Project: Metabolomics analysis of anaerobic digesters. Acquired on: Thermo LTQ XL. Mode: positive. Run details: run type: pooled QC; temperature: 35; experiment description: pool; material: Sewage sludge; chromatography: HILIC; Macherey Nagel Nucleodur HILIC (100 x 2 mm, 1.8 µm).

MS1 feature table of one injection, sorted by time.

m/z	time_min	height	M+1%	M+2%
200.042	17.03	1.2e4	-	-
182.947	17.05	2.8e4	-	-
297.965	17.06	8.1e3	-	-
164.106	17.07	5.0e4	-	-
391.284	17.07	1.4e4	-	-
267.172	17.07	1.3e4	-	-
502.373	17.07	1.3e4	-	-
155.154	17.07	1.1e4	-	-
82.970	17.07	1.1e4	-	-
139.990	17.07	8.3e3	-	-
474.974	17.07	8.3e3	-	-
141.965	17.09	1.2e4	-	-
164.971	17.09	1.1e4	-	-
280.930	17.09	9.4e3	-	-
183.061	17.09	8.7e3	-	-
326.067	17.10	1.6e4	-	-
243.287	17.10	1.1e4	-	-
287.116	17.12	9.4e4	15	-
60.045	17.12	1.1e4	-	-
241.528	17.12	1.1e4	-	-
90.525	17.12	8.5e3	-	-
204.994	17.13	2.0e5	-	-
198.950	17.13	1.2e4	-	-
198.961	17.13	8.5e3	-	-
507.328	17.15	1.4e4	-	-
164.123	17.15	1.1e4	-	-
302.305	17.15	9.0e3	-	-
82.026	17.16	8.8e3	-	-
286.106	17.18	1.8e4	-	-
109.076	17.18	9.3e3	-	-
321.957	17.19	2.5e4	-	-
105.042	17.19	2.0e4	-	-
435.250	17.21	1.7e4	-	-
289.113	17.21	1.1e4	-	-
218.033	17.22	2.0e5	-	-
96.921	17.22	1.4e4	-	-
146.094	17.22	9.3e3	-	-
200.029	17.24	1.2e4	-	-
195.122	17.24	1.0e4	-	-
202.018	17.24	9.3e3	-	-
59.061	17.27	1.6e4	-	-
309.098	17.27	9.0e3	-	-
98.975	17.28	1.8e4	-	-
286.108	17.30	1.6e4	-	-
138.938	17.30	1.2e4	-	-
139.990	17.30	9.5e3	-	-
325.072	17.31	1.8e4	-	-
286.119	17.33	3.5e4	-	-
240.015	17.33	1.2e4	-	-
82.970	17.33	1.1e4	-	-
180.950	17.34	2.1e4	-	-
237.944	17.34	1.3e4	-	-
200.042	17.34	9.7e3	-	-
193.143	17.37	1.1e4	-	-
262.981	17.37	9.4e3	-	-
166.966	17.39	1.5e4	-	-
268.103	17.39	1.4e4	-	-
455.347	17.39	1.3e4	-	-
268.098	17.39	1.1e4	-	-
199.005	17.39	1.1e4	-	-
168.122	17.39	1.1e4	-	-
172.152	17.39	9.2e3	-	-
297.965	17.39	8.6e3	-	-
183.061	17.39	7.7e3	-	-
146.094	17.40	1.4e4	-	-
225.986	17.40	1.1e4	-	-
200.026	17.42	3.4e4	-	-
288.117	17.42	1.6e4	-	-
358.012	17.42	9.0e3	-	-
120.966	17.43	3.7e4	-	-
167.110	17.43	8.0e3	-	-
280.930	17.43	7.8e3	-	-
181.028	17.45	3.4e5	-	-
242.087	17.45	2.2e4	-	-
479.276	17.45	2.1e4	-	-
377.006	17.45	1.0e4	-	-
163.132	17.45	9.6e3	-	-
166.116	17.45	8.3e3	-	-
60.057	17.46	1.1e4	-	-
184.946	17.46	9.0e3	-	-
164.119	17.48	1.1e4	-	-
117.113	17.48	1.1e4	-	-
273.167	17.48	8.0e3	-	-
118.086	17.49	2.6e4	-	-
112.895	17.49	1.8e4	-	-
326.067	17.49	1.7e4	-	-
164.140	17.49	1.5e4	-	-
81.044	17.49	1.1e4	-	-
139.990	17.49	1.0e4	-	-
158.153	17.49	8.5e3	-	-
213.934	17.51	1.0e4	-	-
180.978	17.52	6.4e4	-	-
98.975	17.52	1.5e4	-	-
199.180	17.52	1.2e4	-	-
287.116	17.54	9.9e4	-	-
114.091	17.54	2.1e4	-	-
286.121	17.54	1.5e4	-	-
139.992	17.54	1.2e4	-	-
66.149	17.54	1.1e4	-	-
306.263	17.54	1.0e4	-	-
60.045	17.54	9.8e3	-	-
358.367	17.55	1.1e4	-	-
65.019	17.55	9.0e3	-	-
171.149	17.57	6.1e4	-	-
243.287	17.57	9.7e3	-	-
240.015	17.57	9.6e3	-	-
237.978	17.57	8.7e3	-	-
507.328	17.57	8.6e3	-	-
158.984	17.59	1.6e4	-	-
146.094	17.59	1.3e4	-	-
158.996	17.62	1.9e5	-	-
98.975	17.62	1.6e4	-	-
241.528	17.62	1.4e4	-	-
212.086	17.62	9.1e3	-	-
202.019	17.62	8.8e3	-	-
105.042	17.64	1.5e4	-	-
267.171	17.64	1.2e4	-	-
124.087	17.64	9.3e3	-	-
87.091	17.65	1.2e4	-	-
165.109	17.67	2.6e5	-	-
479.278	17.67	1.8e4	-	-
118.086	17.67	1.6e4	-	-
124.095	17.68	9.9e3	-	-
117.113	17.68	9.3e3	-	-
200.027	17.70	1.8e4	-	-
286.108	17.70	1.4e4	-	-
286.121	17.70	1.3e4	-	-
60.043	17.70	1.1e4	-	-
523.302	17.70	1.1e4	-	-
83.060	17.70	9.9e3	-	-
98.964	17.70	9.0e3	-	-
146.093	17.71	2.8e4	-	-
183.047	17.71	1.9e4	-	-
455.348	17.71	1.1e4	-	-
237.944	17.71	1.1e4	-	-
138.938	17.71	9.5e3	-	-
164.123	17.73	1.2e4	-	-
146.094	17.76	1.8e4	-	-
204.141	17.76	1.3e4	-	-
168.122	17.76	1.2e4	-	-
61.047	17.76	1.1e4	-	-
205.998	17.76	9.5e3	-	-
98.975	17.77	1.6e4	-	-
124.086	17.77	1.5e4	-	-
326.067	17.77	1.3e4	-	-
199.180	17.77	1.1e4	-	-
158.986	17.77	1.1e4	-	-
200.042	17.77	7.9e3	-	-
325.073	17.79	1.8e4	-	-
90.525	17.79	7.9e3	-	-
155.154	17.80	1.0e4	-	-
268.098	17.82	1.9e4	-	-
200.018	17.83	1.8e4	-	-
165.109	17.85	2.7e5	-	-
146.093	17.86	2.0e4	-	-
358.368	17.86	1.3e4	-	-
507.328	17.86	9.9e3	-	-
193.143	17.86	8.7e3	-	-
219.036	17.86	8.1e3	-	-
306.263	17.86	7.8e3	-	-
150.094	17.88	1.6e4	-	-
114.091	17.91	1.8e4	-	-
104.992	17.91	1.7e4	-	-
213.934	17.91	8.3e3	-	-
151.096	17.92	1.7e4	-	-
200.019	17.92	1.6e4	-	-
325.072	17.94	1.6e4	-	-
326.067	17.95	1.5e4	-	-
158.985	17.95	1.2e4	-	-
286.122	17.95	1.2e4	-	-
309.098	17.95	1.2e4	-	-
184.990	17.95	9.6e3	-	-
217.104	17.95	8.3e3	-	-
181.028	17.97	3.1e5	-	-
112.896	17.97	1.5e4	-	-
114.893	17.97	8.8e3	-	-
184.946	17.97	7.9e3	-	-
202.027	17.97	7.8e3	-	-
164.115	17.98	3.4e4	-	-
141.005	17.98	1.3e4	-	-
87.091	17.98	1.3e4	-	-
98.975	17.98	1.3e4	-	-
502.372	17.98	1.2e4	-	-
164.093	17.98	8.3e3	-	-
305.157	17.98	8.1e3	-	-
81.987	18.01	3.1e4	-	-
268.097	18.01	2.6e4	-	-
411.321	18.01	9.8e3	-	-
205.998	18.01	9.3e3	-	-
140.001	18.03	3.5e5	-	-
237.978	18.03	1.3e4	-	-
164.125	18.03	7.8e3	-	-
287.116	18.04	1.1e5	-	-
163.956	18.04	9.2e3	-	-
120.966	18.06	2.1e4	-	-
166.113	18.06	1.6e4	-	-
507.328	18.06	1.3e4	-	-
309.098	18.06	1.1e4	-	-
267.171	18.06	9.1e3	-	-
262.981	18.07	8.2e3	-	-
455.347	18.09	1.1e4	-	-
164.106	18.10	7.2e4	-	-
286.105	18.10	1.4e4	-	-
104.107	18.10	1.4e4	-	-
220.020	18.12	9.8e3	-	-
289.113	18.12	9.6e3	-	-
83.060	18.13	1.0e4	-	-
165.050	18.13	8.5e3	-	-
98.975	18.15	1.2e4	-	-
198.950	18.15	9.9e3	-	-
302.305	18.15	9.1e3	-	-
202.018	18.15	8.2e3	-	-
219.037	18.15	8.2e3	-	-
158.012	18.16	7.8e4	-	-
286.106	18.16	2.1e4	-	-
158.983	18.16	1.3e4	-	-
139.990	18.16	8.4e3	-	-
165.109	18.18	2.8e5	-	-
96.921	18.18	1.4e4	-	-
204.944	18.18	8.7e3	-	-
326.067	18.19	1.3e4	-	-
81.987	18.20	2.7e4	-	-
204.016	18.22	1.3e4	-	-
358.368	18.22	8.4e3	-	-
166.116	18.23	1.1e4	-	-
200.026	18.25	2.4e4	-	-
98.975	18.25	1.5e4	-	-
286.120	18.26	1.7e4	-	-
164.079	18.26	1.6e4	-	-
323.954	18.26	1.3e4	-	-
112.896	18.26	1.2e4	-	-
158.985	18.26	1.1e4	-	-
237.944	18.26	9.7e3	-	-
157.999	18.26	7.8e3	-	-
164.140	18.28	1.6e4	-	-
140.001	18.29	3.1e5	-	-
130.159	18.29	2.2e5	-	-
167.110	18.31	1.1e4	-	-
184.990	18.31	8.8e3	-	-
114.091	18.32	1.9e4	-	-
138.938	18.32	9.5e3	-	-
109.075	18.32	8.1e3	-	-
288.117	18.34	1.4e4	-	-
158.153	18.34	9.6e3	-	-
82.970	18.35	1.1e4	-	-
164.107	18.37	8.2e4	-	-
144.981	18.37	5.0e4	-	-
200.019	18.37	1.6e4	-	-
140.001	18.38	3.1e5	-	-
146.980	18.38	2.4e4	-	-
338.967	18.38	1.7e4	-	-
268.102	18.38	1.7e4	-	-
207.992	18.38	1.2e4	-	-
194.613	18.38	8.9e3	-	-
317.988	18.38	8.3e3	-	-
77.071	18.40	2.4e4	-	-
105.042	18.40	1.8e4	-	-
306.263	18.40	9.2e3	-	-
237.978	18.41	9.9e3	-	-
200.996	18.41	9.4e3	-	-
158.986	18.43	1.6e4	-	-
193.143	18.43	1.3e4	-	-
61.047	18.43	1.3e4	-	-
163.132	18.43	8.6e3	-	-
267.171	18.44	8.4e3	-	-
87.091	18.46	1.0e4	-	-
260.044	18.47	2.8e4	-	-
384.082	18.47	2.4e4	-	-
81.987	18.49	2.9e4	-	-
118.086	18.49	2.0e4	-	-
288.117	18.49	1.5e4	-	-
105.042	18.49	1.5e4	-	-
206.941	18.49	7.7e3	-	-
164.106	18.50	6.0e4	-	-
182.031	18.50	1.6e4	-	-
124.095	18.50	1.5e4	-	-
96.921	18.50	1.1e4	-	-
164.093	18.50	8.8e3	-	-
83.060	18.50	8.0e3	-	-
165.109	18.55	3.0e5	-	-
104.992	18.56	1.5e4	-	-
200.026	18.56	1.5e4	-	-
140.001	18.58	2.9e5	-	-
218.996	18.58	1.5e4	-	-
207.159	18.59	1.1e4	-	-
117.113	18.59	8.4e3	-	-
207.993	18.62	9.0e3	-	-
168.122	18.62	8.6e3	-	-
309.097	18.62	8.0e3	-	-
182.947	18.64	1.4e4	-	-
96.921	18.64	1.1e4	-	-
370.331	18.65	8.2e3	-	-
59.059	18.67	1.9e4	-	-
202.027	18.67	8.8e3	-	-
213.934	18.67	7.8e3	-	-
166.113	18.68	1.6e4	-	-
146.094	18.70	2.1e4	-	-
406.203	18.70	1.1e4	-	-
294.929	18.70	1.0e4	-	-
118.086	18.71	2.4e4	-	-
391.284	18.71	1.3e4	-	-
155.154	18.71	8.4e3	-	-
74.096	18.73	1.8e5	-	-
267.171	18.73	1.1e4	-	-
139.968	18.73	1.0e4	-	-
165.109	18.74	2.6e5	-	-
204.945	18.76	8.5e3	-	-
237.978	18.76	8.0e3	-	-
141.005	18.77	9.6e3	-	-
256.950	18.77	7.9e3	-	-
181.028	18.80	2.6e5	-	-
146.093	18.80	2.6e4	-	-
120.966	18.80	2.3e4	-	-
268.096	18.80	2.3e4	-	-
166.112	18.80	1.6e4	-	-
200.019	18.80	1.2e4	-	-
80.993	18.80	1.1e4	-	-
105.042	18.82	1.5e4	-	-
502.372	18.82	1.4e4	-	-
178.125	18.83	2.2e4	-	-
325.072	18.83	2.0e4	-	-
139.989	18.83	9.1e3	-	-
98.975	18.85	1.6e4	-	-
321.957	18.86	1.4e4	-	-
164.126	18.86	8.0e3	-	-
114.091	18.89	1.8e4	-	-
164.122	18.89	9.9e3	-	-
309.099	18.89	9.4e3	-	-
286.122	18.91	1.2e4	-	-
358.367	18.91	9.6e3	-	-
286.119	18.92	3.6e4	-	-
200.027	18.92	1.9e4	-	-
286.108	18.92	1.8e4	-	-
207.993	18.92	1.2e4	-	-
164.096	18.92	1.1e4	-	-
398.002	18.92	1.0e4	-	-
164.140	18.94	1.7e4	-	-
326.067	18.94	1.6e4	-	-
181.028	18.95	2.8e5	-	-
163.132	18.95	9.6e3	-	-
164.079	18.97	1.8e4	-	-
164.140	18.97	1.5e4	-	-
306.263	18.97	1.2e4	-	-
81.987	18.98	3.3e4	-	-
325.072	18.98	1.7e4	-	-
98.975	18.98	1.4e4	-	-
165.109	19.00	2.8e5	-	-
523.302	19.00	1.2e4	-	-
274.274	19.00	9.1e3	-	-
455.346	19.01	9.4e3	-	-
136.940	19.04	5.4e4	-	-
158.985	19.04	1.0e4	-	-
109.076	19.04	8.3e3	-	-
65.019	19.04	7.9e3	-	-
199.180	19.05	1.3e4	-	-
138.938	19.05	1.1e4	-	-
207.159	19.05	1.1e4	-	-
391.284	19.05	1.0e4	-	-
164.115	19.11	3.5e4	-	-
227.001	19.11	1.2e4	-	-
77.071	19.13	1.6e4	-	-
286.123	19.13	1.2e4	-	-
104.992	19.13	1.2e4	-	-
81.044	19.14	1.2e4	-	-
60.057	19.14	1.1e4	-	-
182.991	19.14	1.1e4	-	-
217.049	19.14	9.4e3	-	-
382.028	19.14	7.8e3	-	-
192.141	19.16	5.9e4	-	-
112.895	19.16	2.0e4	-	-
118.086	19.16	1.4e4	-	-
164.096	19.16	8.0e3	-	-
200.027	19.17	9.4e3	-	-
200.018	19.17	9.3e3	-	-
316.001	19.17	7.8e3	-	-
164.119	19.19	1.6e4	-	-
288.117	19.19	1.5e4	-	-
414.953	19.19	1.0e4	-	-
168.122	19.19	7.9e3	-	-
101.071	19.20	5.3e4	-	-
109.076	19.20	1.1e4	-	-
302.305	19.20	8.8e3	-	-
164.123	19.22	1.0e4	-	-
243.287	19.23	1.1e4	-	-
507.328	19.23	8.4e3	-	-
286.106	19.25	2.0e4	-	-
184.045	19.25	9.8e3	-	-
274.273	19.25	9.1e3	-	-
165.109	19.26	3.2e5	-	-
183.047	19.26	2.5e4	-	-
325.073	19.26	2.0e4	-	-
117.113	19.26	1.1e4	-	-
223.989	19.26	8.7e3	-	-
98.975	19.28	1.0e4	-	-
164.119	19.29	1.8e4	-	-
158.984	19.31	1.0e4	-	-
61.047	19.32	9.6e3	-	-
112.895	19.34	1.6e4	-	-
166.116	19.34	8.4e3	-	-
104.992	19.35	2.1e4	-	-
